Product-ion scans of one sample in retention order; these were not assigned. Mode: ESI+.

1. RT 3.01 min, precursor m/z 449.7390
[120.0814   100, 446.2635   13, 191.1198   13, 248.1606   10, 121.0841   9, 207.1150   9, 147.1133   7, 129.1030   6, 199.1078   6, 130.0863   6, 171.1129   6, 282.1479   5, 349.2103   5, 70.0660   4, 181.0990   4, 219.1138   3, 447.2623   3, 288.1349   3]

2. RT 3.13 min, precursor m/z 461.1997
[461.1998   100, 459.1837   69, 120.0826   7, 110.0714   6, 129.1028   5, 139.1139   4, 179.0492   3, 102.0546   3, 136.0772   2, 84.0786   2, 130.0510   2, 366.8674   2, 162.0248   2, 432.7821   2, 199.1096   2, 72.0818   2, 116.0167   2]

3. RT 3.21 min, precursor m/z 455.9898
[110.0746   100, 136.0797   79, 120.0846   50, 237.1301   39, 235.1253   31, 130.0905   17, 147.1176   16, 285.1428   16, 129.1062   15, 207.1311   15, 84.0828   14, 192.1082   14, 166.0667   12, 400.1731   11, 257.1469   11, 111.0770   10, 84.0473   10, 195.0942   9]

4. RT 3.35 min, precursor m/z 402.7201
[402.7216   100, 360.1931   13, 360.7009   11, 120.0824   9, 110.0701   7, 129.1001   6, 317.6733   6, 252.1324   5, 124.0820   4, 319.6557   4]

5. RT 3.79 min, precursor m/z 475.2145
[475.2151   100, 403.1962   18, 102.0920   16, 473.1973   13, 473.2830   11, 129.1027   7, 173.1275   7, 387.8495   7, 472.2630   6, 130.0669   6]

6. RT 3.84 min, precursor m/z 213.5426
[212.0343   100, 108.0445   92, 170.0534   64, 92.0501   49, 84.9603   47, 198.0199   33, 172.0876   32, 133.9789   31, 161.0482   31, 70.9805   28, 140.0161   27, 142.9859   26, 156.0110   26, 107.0612   25, 180.0089   24, 133.0617   18, 93.0577   18, 132.0672   18]

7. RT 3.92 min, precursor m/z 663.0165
[129.1059   100, 86.0986   49, 260.1138   47, 136.0802   37, 102.0578   32, 84.0833   31, 187.1495   28, 110.0740   28, 84.0467   24, 70.0677   22, 104.0555   20, 120.0837   18, 215.1454   17, 149.0801   17, 186.1290   16, 244.0989   15, 373.1983   14, 243.0856   12]

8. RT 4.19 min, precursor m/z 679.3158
[679.3146   100, 129.1030   4, 489.2293   2, 102.0565   2, 120.0800   2, 86.0955   1, 110.0703   1, 84.0438   1]

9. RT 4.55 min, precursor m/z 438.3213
[338.2340   100, 438.3231   65, 298.2025   51, 339.2366   24, 195.1367   8, 299.2043   8, 368.8780   4, 117.0701   3, 338.1708   3, 378.8649   3]

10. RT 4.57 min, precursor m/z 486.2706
[486.2729   100, 428.8532   21, 368.8866   15, 446.8644   12, 429.8510   11, 484.2497   8, 433.0471   4, 386.8961   4]

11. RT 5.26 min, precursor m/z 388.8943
[229.1091   100, 386.1326   96, 105.0705   90, 230.1121   80, 370.8803   55, 231.1246   48, 387.2046   31, 215.0923   31, 351.3777   29]

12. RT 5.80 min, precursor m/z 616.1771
[616.1771   100, 557.1639   35, 558.1666   13, 614.1797   8, 555.1690   3, 540.0051   2, 559.1708   2, 498.1514   2, 558.0187   1, 556.1656   1, 477.9926   1, 437.1940   1, 393.9766   1]

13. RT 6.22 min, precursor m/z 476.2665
[255.2328   100, 256.2364   22, 476.2651   20, 102.0918   9, 352.2844   6, 405.1627   3, 206.0699   2]

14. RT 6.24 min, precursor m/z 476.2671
[255.2343   100, 256.2352   26, 476.2661   17, 405.1623   8, 423.1696   8, 102.0916   6, 257.2396   5, 352.2804   4, 406.1671   3, 353.2838   3, 142.0864   2, 387.1511   2]

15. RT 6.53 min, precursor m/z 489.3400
[489.3404   100, 269.2488   41, 419.1804   8, 270.2524   7, 437.1906   5, 366.3049   3, 102.0930   2, 446.8685   2, 366.8710   1, 428.8597   1, 184.0735   1, 420.1835   1, 368.8886   1, 383.1583   1, 365.1510   1, 255.2333   1]

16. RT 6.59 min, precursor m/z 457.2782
[457.2777   100, 368.8769   2, 352.8816   2, 330.8822   2]

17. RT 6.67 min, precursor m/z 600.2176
[283.2649   100, 476.2350   46, 494.2487   22, 284.2685   21, 331.2167   21, 504.2976   17, 396.2818   13, 600.2168   13, 477.2408   12, 495.2525   10, 313.2060   9, 478.2339   4, 340.3190   4, 145.1015   4, 349.2297   4, 314.2094   4, 496.2484   3, 332.2204   3]

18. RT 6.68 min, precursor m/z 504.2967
[283.2651   100, 504.2973   21, 284.2669   15, 102.0938   6, 380.3166   4, 285.2713   4, 222.0384   2, 284.2317   2]

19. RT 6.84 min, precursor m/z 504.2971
[283.2643   100, 504.2961   23, 284.2681   22, 102.0917   9, 380.3139   6, 285.2711   2]

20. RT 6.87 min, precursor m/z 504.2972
[283.2647   100, 284.2677   22, 504.2972   21, 102.0917   9, 380.3145   6, 206.0712   3]

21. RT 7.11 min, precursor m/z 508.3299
[309.2806   100, 310.2853   28, 508.3293   12, 244.0910   7, 342.8847   5]

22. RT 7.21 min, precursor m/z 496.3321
[283.2644   100, 297.2820   34, 284.2675   19, 496.3338   11, 494.5659   8, 298.2825   6, 258.1022   3, 285.2695   3, 230.0656   3, 178.1426   3, 416.3788   2]

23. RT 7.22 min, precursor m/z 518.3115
[283.2654   100, 297.2770   56, 518.3110   50, 284.2697   24, 116.1061   16, 394.3318   6, 436.3445   6]

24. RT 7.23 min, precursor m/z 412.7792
[283.2640   100, 337.2089   26, 357.2335   11, 339.2197   9, 297.2816   9, 125.0000   8, 359.2528   7, 319.1948   7, 368.8765   6, 284.2671   5, 163.0129   5, 216.9776   4, 86.0957   4, 354.8756   4, 338.2047   3, 246.9928   3, 181.0270   3, 355.2147   3]

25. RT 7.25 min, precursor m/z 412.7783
[283.2649   100, 337.2056   24, 339.2207   12, 297.2788   11, 370.8807   10, 284.2668   7, 368.8767   7, 319.1952   7, 338.2101   6, 359.2544   6, 163.0153   5, 355.2213   5, 125.0000   5, 350.8699   5, 357.2312   5, 372.8860   5, 341.2364   5, 331.2171   4]

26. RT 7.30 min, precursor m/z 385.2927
[385.2947   100, 283.2677   25, 331.2151   8, 284.2629   5]

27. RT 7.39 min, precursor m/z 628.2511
[311.2969   100, 504.2671   41, 312.2991   20, 532.3284   15, 628.2492   12, 341.2411   11, 505.2685   11, 522.2786   11, 359.2482   10, 523.2831   6, 506.2647   6, 424.3143   5, 102.0927   4, 533.3362   4, 311.2395   4, 184.0744   3, 548.3013   3, 625.0568   3]

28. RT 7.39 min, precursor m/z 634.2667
[311.2961   100, 510.2834   45, 634.2660   39, 312.2982   25, 204.0312   17, 368.3522   13, 511.2869   10, 142.9401   6, 369.3568   5, 313.3024   3, 512.2870   3, 244.0245   2]

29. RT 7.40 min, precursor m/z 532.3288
[311.2957   100, 532.3278   33, 312.2999   26, 331.2212   10, 102.0909   10, 408.3472   6, 467.2000   4, 313.2057   4, 409.3509   3, 313.3074   3, 222.0437   3, 142.0862   3, 449.1927   2, 228.9657   2]

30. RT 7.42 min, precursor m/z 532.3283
[311.2969   100, 532.3328   30, 102.0922   20, 312.2994   19, 408.3459   10, 331.2211   6, 467.1988   4, 222.0426   4, 313.3038   3, 142.0865   3]

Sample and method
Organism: Mus musculus
Mass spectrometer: impact
Preparation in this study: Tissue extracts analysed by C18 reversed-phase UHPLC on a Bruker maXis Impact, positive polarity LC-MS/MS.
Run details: material: cervix; treatment: Trichomonas colonization; method: C18 RP-UHPLC positive maXis Impact
